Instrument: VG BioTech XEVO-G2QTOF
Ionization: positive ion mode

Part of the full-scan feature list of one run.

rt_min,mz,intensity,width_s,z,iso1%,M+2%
3.48,163.111,4.0e2,7,-,-,-
3.49,233.085,7.7e2,4,-,-,-
3.50,147.044,6.1e3,4,1,10,-
3.50,339.107,1.9e3,4,1,16,-
3.50,377.062,8.2e2,4,-,-,-
3.50,233.080,5.4e2,5,-,-,-
3.53,235.180,3.4e4,4,1,15,-
3.54,197.118,7.6e2,5,-,-,-
3.56,164.042,5.5e2,6,-,-,-
3.56,175.148,3.8e2,2,-,-,-
3.57,337.090,8.7e2,4,-,-,-
3.60,186.957,4.2e2,4,-,-,-
3.64,933.243,1.8e3,5,1,41,-
3.64,834.273,3.8e2,4,1,41,-
3.66,932.240,3.6e3,6,-,-,-
3.67,210.148,8.8e2,5,-,-,-
3.69,177.055,1.2e3,4,-,-,-
3.72,934.248,5.0e2,5,-,-,-
3.73,916.249,8.7e3,4,1,39,18
3.73,526.614,4.2e2,3,2,39,-
3.75,611.163,8.3e2,2,-,-,-
3.75,919.235,4.2e2,3,-,-,-
3.76,934.274,4.0e2,5,-,-,-
3.79,224.164,2.1e4,5,1,14,-
3.79,147.044,9.6e3,4,1,11,-
3.79,377.062,1.2e3,5,-,-,-
3.79,165.054,5.9e2,4,-,-,-
3.80,339.107,9.2e2,3,1,16,-
3.80,197.119,5.6e2,4,-,-,-
3.84,650.227,8.5e2,3,-,-,-
3.84,284.129,1.6e3,2,-,-,-
3.85,207.136,6.4e2,6,-,-,-
3.86,572.263,4.4e2,3,-,-,-
3.86,147.045,4.1e2,2,-,-,-
3.87,648.212,2.5e3,3,-,-,-
3.87,225.148,1.0e3,4,1,23,-
3.87,572.275,4.9e2,8,-,-,-
3.88,649.217,7.6e2,4,-,-,-
3.89,177.054,5.9e2,4,-,-,-
3.91,465.103,3.2e3,3,1,23,-
3.91,611.163,1.3e4,3,1,32,5
3.91,303.050,4.8e3,3,1,14,-
3.91,314.139,2.7e3,6,1,14,-
3.91,535.148,4.2e2,4,1,42,-
3.93,315.148,4.1e2,6,-,-,-
3.95,209.152,8.0e2,6,-,-,-
3.95,191.143,6.5e2,5,-,-,-
3.95,133.101,4.6e2,3,-,-,-
3.95,371.205,4.1e2,3,-,-,-
3.99,344.149,3.0e3,3,-,-,-
3.99,544.164,4.9e2,2,1,27,36
4.00,345.155,4.9e2,4,1,21,-
4.00,163.039,4.4e2,4,-,-,-
4.00,343.084,3.7e2,3,-,-,-
4.00,581.151,1.0e3,4,1,44,9
4.01,219.101,5.4e2,2,-,-,-
4.02,446.181,3.8e2,3,1,17,-
4.03,777.255,6.5e2,4,1,54,-
4.03,733.721,3.9e2,2,-,-,-
4.03,734.128,4.2e2,1,-,-,-
4.04,226.180,1.2e3,4,-,-,-
4.04,733.924,4.3e2,2,-,-,-
4.04,284.129,4.3e2,2,1,18,-
4.05,572.273,4.4e2,3,-,-,-
4.06,182.190,1.4e3,3,1,10,-
4.08,303.050,4.7e4,5,1,15,2
4.08,465.104,3.0e4,5,1,23,4
4.09,606.276,7.8e2,4,1,51,-
4.09,301.035,6.2e2,5,-,-,-
4.09,503.061,5.7e2,6,-,-,-
4.13,449.108,6.7e4,5,1,23,5
4.13,287.055,3.7e3,4,1,16,-
4.13,897.207,1.3e3,4,1,34,-
4.13,897.225,7.3e2,5,-,-,-
4.13,452.111,4.6e2,5,-,-,-
4.13,191.143,3.7e2,6,-,-,-
4.18,595.164,4.6e2,3,-,-,-
4.20,834.270,9.9e2,2,1,45,19
4.20,506.205,7.0e2,3,1,26,-
4.21,344.148,4.5e2,1,-,-,-
4.21,186.956,4.4e2,6,-,-,-
4.23,552.103,8.8e2,2,-,-,-
4.23,551.104,3.0e3,5,1,19,-
4.24,163.040,3.8e2,10,-,-,-
4.29,627.174,5.5e3,4,1,24,10
4.29,609.163,3.8e3,4,1,29,15
4.29,209.153,3.3e3,4,-,-,-
4.29,529.201,8.7e2,3,1,47,-
4.29,236.142,6.4e2,5,-,-,-
4.30,371.206,7.5e2,4,-,-,-
4.32,655.169,5.6e2,4,-,-,-
4.34,483.199,4.0e2,3,-,-,-
4.35,137.097,5.2e2,4,-,-,-
4.36,210.157,4.0e2,10,1,19,-
4.37,191.143,3.7e3,4,1,14,-
4.37,287.055,2.2e3,2,-,-,-
4.37,133.100,1.7e3,6,1,14,-
4.37,409.163,7.7e2,4,-,-,-
4.37,342.137,4.0e2,1,-,-,-
4.42,110.020,4.0e2,4,-,-,-
4.43,648.211,4.1e3,3,1,23,9
4.43,317.064,1.3e3,3,-,-,-
4.43,158.961,1.2e3,20,-,-,-
4.43,479.118,8.6e2,4,1,30,-
4.45,609.165,7.2e2,5,1,45,-
4.46,835.287,4.3e2,1,-,-,-
4.47,835.262,6.1e2,3,1,52,-
4.48,834.274,1.9e3,3,-,-,-
4.48,588.265,4.0e2,2,-,-,-
4.49,648.226,6.7e2,6,-,-,-
4.50,433.113,7.5e3,4,1,26,6
4.50,630.198,6.6e2,4,1,46,-
4.50,836.292,3.7e2,5,1,39,-
4.51,648.206,1.1e3,5,1,45,19
4.52,191.143,5.8e3,4,1,13,-
4.52,133.101,2.9e3,4,1,11,-
4.52,209.153,1.6e3,4,1,12,-
4.52,409.161,1.5e3,4,1,24,26
4.52,137.096,1.3e3,4,-,-,-
4.52,416.266,7.7e2,4,1,25,-
4.52,636.256,5.4e2,4,-,-,-
4.52,449.104,5.4e2,5,-,-,-
4.52,777.266,4.4e2,4,1,41,76
4.53,211.168,6.0e2,4,-,-,-
4.53,777.254,4.5e2,5,-,-,-
4.62,130.966,4.4e2,8,-,-,-
4.62,112.018,3.8e2,2,-,-,-
4.63,633.230,3.7e2,1,-,-,-
4.64,243.089,4.5e2,4,-,-,-
4.66,632.218,5.3e3,3,1,22,10
4.66,648.214,1.1e3,3,-,-,-
4.68,449.109,1.3e3,3,1,23,-
4.77,819.278,1.0e3,7,1,47,-
4.77,648.211,1.1e4,3,1,35,8
4.77,818.280,3.4e3,4,1,33,14
4.79,570.253,4.7e2,3,-,-,-
4.79,662.246,4.1e2,4,1,28,-
4.80,761.265,1.4e3,4,1,44,-
4.81,834.273,6.0e3,3,1,43,13
4.81,761.254,1.3e3,4,-,-,-
4.83,836.287,6.2e2,3,-,-,-
4.84,565.211,2.2e3,5,1,23,9
4.84,566.227,4.8e2,1,-,-,-
4.89,649.206,4.0e2,4,-,-,-
4.89,777.255,1.3e3,4,1,33,-
4.92,648.205,3.8e2,1,-,-,-
4.92,191.143,6.9e2,3,-,-,-
4.93,439.198,6.0e2,2,-,-,-
4.93,777.243,3.8e2,1,-,-,-
4.95,111.020,9.1e2,9,-,-,-
4.95,620.254,1.2e3,2,-,-,-
4.95,314.137,3.9e2,1,-,-,-
4.96,130.966,3.9e2,5,-,-,-
4.96,112.017,3.8e2,2,-,-,-
4.99,110.020,4.6e2,6,-,-,-
5.00,112.017,3.8e2,2,-,-,-
5.02,509.173,3.9e2,1,-,-,-
5.09,607.150,7.3e3,5,1,24,9
5.09,527.192,5.1e3,5,1,26,-
5.09,625.160,3.2e3,5,1,20,12
5.09,545.206,7.0e2,5,-,-,-
5.11,632.217,1.0e4,3,1,35,11
5.14,613.194,2.1e3,4,1,19,4
5.16,481.178,7.5e2,5,-,-,-
5.17,818.278,2.2e3,3,1,33,16
5.18,314.138,2.0e3,3,-,-,-
5.18,510.184,1.6e3,10,1,25,-
5.18,491.169,1.6e3,5,-,-,-
5.18,481.185,1.1e3,6,1,37,-
5.18,589.135,7.0e2,5,-,-,-
5.18,649.174,3.8e2,5,-,-,-
5.19,361.092,4.6e2,5,1,22,-
5.19,648.191,3.9e2,5,1,38,-
5.22,723.359,4.9e2,5,-,-,-
5.24,761.257,2.7e3,4,1,39,13
5.25,761.262,3.3e3,4,1,33,11
5.25,608.147,6.0e2,7,-,-,-
5.26,509.180,5.2e3,5,-,-,-
5.27,608.161,4.7e2,6,-,-,-
5.28,344.148,7.9e2,3,-,-,-
5.28,818.287,3.8e2,7,-,-,-
5.30,465.195,7.0e2,7,1,47,23
5.30,529.207,4.8e2,6,-,-,-
5.31,591.154,2.2e4,6,1,31,11
5.31,609.165,7.1e3,6,1,29,10
5.31,511.196,4.2e3,6,1,28,-
5.31,1137.365,2.1e3,4,-,-,-
5.33,493.185,2.8e3,6,1,27,9
5.33,483.201,1.4e3,6,1,28,10
5.33,630.277,5.6e2,5,1,37,-
5.36,737.332,3.8e2,4,-,-,-
5.41,579.195,4.7e2,4,-,-,-
5.42,111.020,7.2e2,9,-,-,-
5.43,565.209,5.0e3,5,1,34,11
5.45,607.152,3.8e2,2,-,-,-
5.46,639.196,9.2e2,2,-,-,-
5.51,509.180,2.5e3,8,1,27,-
5.53,527.192,2.1e4,6,1,30,5
5.53,625.160,1.0e4,6,1,32,10
5.53,545.202,6.1e3,6,1,21,6
5.53,1151.341,1.9e3,5,-,-,-
5.53,546.203,1.3e3,6,1,32,8
5.53,1053.376,3.9e2,3,-,-,-
5.55,666.185,8.2e2,6,-,-,-
5.55,1249.286,7.3e2,5,-,-,-
5.55,499.201,4.6e2,7,-,-,-
5.56,630.274,4.2e2,8,-,-,-
5.57,763.134,4.6e2,7,-,-,-
5.58,607.149,2.1e3,4,1,32,-
5.60,545.195,8.7e2,1,-,-,-
5.66,511.195,1.4e3,7,-,-,-
5.66,579.194,4.5e2,3,-,-,-
5.67,588.261,6.5e2,4,1,39,-
5.67,512.197,4.5e2,5,-,-,-
5.69,111.020,8.7e2,12,-,-,-
5.69,528.193,5.5e2,2,-,-,-
5.70,509.179,2.6e3,4,1,28,-
5.70,511.189,1.1e3,4,-,-,-
5.71,529.210,2.0e3,1,-,-,-
5.71,491.169,4.6e2,5,-,-,-
5.72,529.204,1.8e3,3,-,-,-
5.74,503.206,1.5e3,2,-,-,-
5.74,158.961,7.1e2,15,-,-,-
5.74,606.241,3.9e2,5,-,-,-
5.75,504.216,4.1e2,5,-,-,-
5.77,431.221,1.5e3,4,-,-,-
5.77,547.199,1.3e3,5,-,-,-
5.78,597.200,4.9e3,4,1,29,9
5.78,449.232,1.2e3,6,1,30,8
5.84,613.264,4.6e2,3,-,-,-
5.86,511.197,4.6e3,7,1,27,8
5.86,612.278,5.7e2,3,-,-,-
5.86,747.136,5.1e2,8,1,33,68
5.88,609.165,3.2e4,7,1,29,10
5.88,483.202,1.5e4,7,1,28,4
5.88,1137.364,9.3e3,5,1,64,25
5.88,529.209,2.9e3,7,1,30,19
5.88,1119.353,2.5e3,5,1,46,21
5.88,650.194,1.6e3,7,1,44,-
5.88,1217.321,6.4e2,7,-,-,-
5.88,1140.386,5.1e2,7,-,-,-
5.89,1039.389,4.2e2,6,-,-,-
5.97,563.201,9.1e2,6,-,-,-
6.00,563.192,9.7e2,3,1,31,-
6.01,563.197,1.2e3,3,-,-,-
6.02,158.958,5.0e2,2,-,-,-
6.02,510.178,4.9e2,3,-,-,-
6.02,544.218,7.1e2,4,1,37,-
6.03,509.180,2.0e3,3,1,23,-
6.03,491.171,5.9e2,4,-,-,-
6.08,158.961,8.0e2,6,-,-,-
6.16,110.020,4.5e2,9,-,-,-
6.18,226.180,6.5e2,2,-,-,-
6.20,130.965,3.9e2,1,-,-,-
6.25,674.228,8.5e2,3,1,38,-
6.29,707.375,8.5e2,4,-,-,-
6.30,707.365,1.2e3,4,-,-,-
6.33,509.182,1.4e3,4,-,-,-
6.33,544.218,7.9e2,4,-,-,-
6.34,510.182,4.1e2,3,-,-,-
6.35,295.228,3.9e2,1,-,-,-
6.35,544.225,3.7e2,1,-,-,-
6.39,110.018,4.5e2,1,-,-,-
6.43,565.210,1.5e3,4,-,-,-
6.44,566.211,3.8e2,3,-,-,-
6.45,565.219,5.4e2,2,-,-,-
6.46,553.240,3.9e2,2,-,-,-
6.46,535.232,4.6e2,5,1,41,-
6.47,553.249,5.7e2,4,-,-,-
6.48,529.185,4.9e2,1,-,-,-
6.49,589.205,6.1e2,3,-,-,-
6.49,710.383,4.6e2,3,-,-,-
6.54,110.020,4.5e2,1,-,-,-
6.61,511.197,1.7e3,4,1,28,5
6.61,333.085,5.0e2,3,-,-,-
6.61,325.088,4.1e2,4,-,-,-
6.62,493.186,8.3e3,4,1,28,6
6.62,527.191,7.5e3,4,1,35,-
6.63,511.188,8.7e2,4,-,-,-
6.64,529.217,3.9e2,4,-,-,-
6.73,503.211,4.3e2,3,-,-,-
6.77,509.181,4.8e2,5,1,21,-
6.88,631.279,3.8e2,2,-,-,-
6.90,228.195,5.0e2,6,-,-,-
6.90,630.275,6.7e2,3,-,-,-
6.93,110.020,4.3e2,6,-,-,-
6.96,158.154,4.6e2,4,-,-,-
7.22,110.020,5.5e2,3,-,-,-
7.23,467.248,3.8e2,2,-,-,-
7.43,149.023,1.7e3,4,-,-,-
7.43,177.054,2.3e3,4,1,10,-
7.46,449.232,9.1e2,4,1,41,-
7.48,512.304,4.1e2,2,-,-,-
7.50,158.963,4.9e2,6,-,-,-
7.55,110.020,4.3e2,4,-,-,-
7.62,209.060,5.2e2,4,-,-,-
7.65,90.506,4.0e2,4,-,-,-
7.68,325.087,7.0e2,5,-,-,-
7.69,549.150,5.6e2,5,-,-,-
7.70,511.197,1.7e4,4,1,30,5
7.70,493.186,6.9e2,4,-,-,-
7.70,172.170,4.4e2,4,-,-,-
7.78,158.961,4.8e2,11,-,-,-
7.91,184.986,4.9e2,10,-,-,-
7.97,281.249,4.3e2,11,1,13,-
8.06,184.985,4.4e2,4,-,-,-
8.16,184.987,4.4e2,5,-,-,-
8.29,90.506,4.0e2,5,-,-,-
8.42,184.985,4.9e2,12,-,-,-
8.65,111.520,3.8e2,3,-,-,-
8.70,184.986,6.4e2,13,-,-,-
8.88,111.521,4.4e2,8,-,-,-
9.02,90.506,3.9e2,3,-,-,-
9.04,139.988,4.3e2,12,-,-,-
9.07,184.985,5.9e2,20,-,-,-
9.07,478.287,4.7e2,4,-,-,-
9.10,110.019,5.7e2,4,-,-,-
9.10,139.984,4.0e2,3,-,-,-
9.11,90.508,3.8e2,1,-,-,-
9.12,520.340,9.8e2,4,-,-,-
9.15,111.521,4.0e2,3,-,-,-
9.15,520.346,3.9e2,2,-,-,-
9.28,184.985,7.2e2,22,-,-,-
9.30,520.339,7.7e2,3,1,35,-
9.44,110.020,6.6e2,6,-,-,-
9.44,111.521,5.0e2,8,-,-,-
9.51,279.231,3.9e2,5,-,-,-
9.54,90.506,5.1e2,11,-,-,-
9.76,90.506,5.7e2,10,-,-,-
9.79,89.505,3.8e2,3,-,-,-
9.80,110.020,6.0e2,13,-,-,-
9.82,496.343,7.0e2,4,-,-,-
9.86,111.521,5.8e2,6,-,-,-
9.93,139.989,5.4e2,3,-,-,-
10.08,149.023,1.1e3,5,-,-,-
10.10,139.988,6.0e2,22,-,-,-
10.16,224.161,4.8e2,1,-,-,-
10.18,186.981,4.2e2,2,-,-,-
10.22,223.988,3.9e2,2,-,-,-
10.32,283.262,6.8e2,7,-,-,-
10.36,223.991,4.1e2,3,-,-,-
10.43,139.986,5.3e2,5,-,-,-
10.43,283.258,4.4e2,6,-,-,-
10.48,112.018,2.1e3,33,-,-,-
10.51,111.522,5.6e2,4,-,-,-
10.54,139.988,5.1e2,7,-,-,-
10.55,111.520,4.3e2,2,-,-,-
10.56,90.505,6.6e2,3,-,-,-
10.58,223.988,4.3e2,9,-,-,-
10.60,283.264,7.4e2,11,-,-,-
10.62,90.504,5.1e2,4,-,-,-
10.67,113.017,4.0e2,6,-,-,-
10.70,89.506,3.9e2,2,-,-,-
10.72,224.165,4.3e2,6,-,-,-
10.73,111.521,5.0e2,7,-,-,-
10.73,184.986,1.2e3,9,-,-,-
10.74,111.020,4.2e3,96,-,-,-
10.74,90.506,6.3e2,9,-,-,-
10.75,139.988,5.2e2,6,-,-,-
10.75,112.519,3.8e2,6,-,-,-
10.77,224.162,4.0e2,2,-,-,-
10.79,90.507,3.8e2,2,-,-,-
10.85,255.233,3.8e2,7,-,-,-
10.88,154.990,7.2e2,17,-,-,-
10.88,282.912,6.8e2,14,-,-,-
10.88,249.257,4.4e2,4,-,-,-
10.88,482.411,3.8e2,4,-,-,-
10.88,369.230,3.8e2,3,-,-,-
10.90,112.018,8.2e2,21,-,-,-
10.90,377.334,3.9e2,10,-,-,-
10.92,267.268,4.5e3,8,1,23,-
10.92,223.987,6.0e2,11,1,25,-
10.92,415.285,3.7e2,10,-,-,-
10.93,109.522,6.4e2,10,-,-,-
10.93,279.233,4.3e2,10,-,-,-
10.97,110.020,1.6e4,17,-,-,-
10.97,89.506,5.0e3,15,-,-,-
10.97,283.263,3.6e3,10,1,20,-
10.97,110.521,2.1e3,14,-,-,-
10.97,210.121,1.1e3,7,2,21,-
10.97,109.022,1.0e3,10,-,-,-
10.97,98.511,5.7e2,13,-,-,-
10.97,459.309,5.0e2,8,-,-,-
10.97,90.506,4.8e2,6,-,-,-
10.97,438.381,4.1e2,10,-,-,-
10.97,297.244,3.9e2,10,-,-,-
10.98,149.024,4.6e2,15,-,-,-
11.01,365.185,5.2e2,7,-,-,-
11.03,338.341,3.1e3,5,-,-,-
11.04,281.248,1.1e3,15,-,-,-
11.06,256.263,2.3e3,4,-,-,-
11.07,270.278,1.7e3,4,-,-,-
11.11,147.931,2.3e3,111,-,-,-
11.11,149.930,1.8e3,111,-,-,-
11.11,282.280,1.6e3,7,-,-,-
11.13,146.980,3.9e2,23,-,-,-
11.14,190.957,2.4e3,111,-,-,-
11.14,282.221,5.1e2,8,-,-,-
11.14,138.995,3.9e2,29,-,-,-
11.15,101.071,1.8e3,59,-,-,-
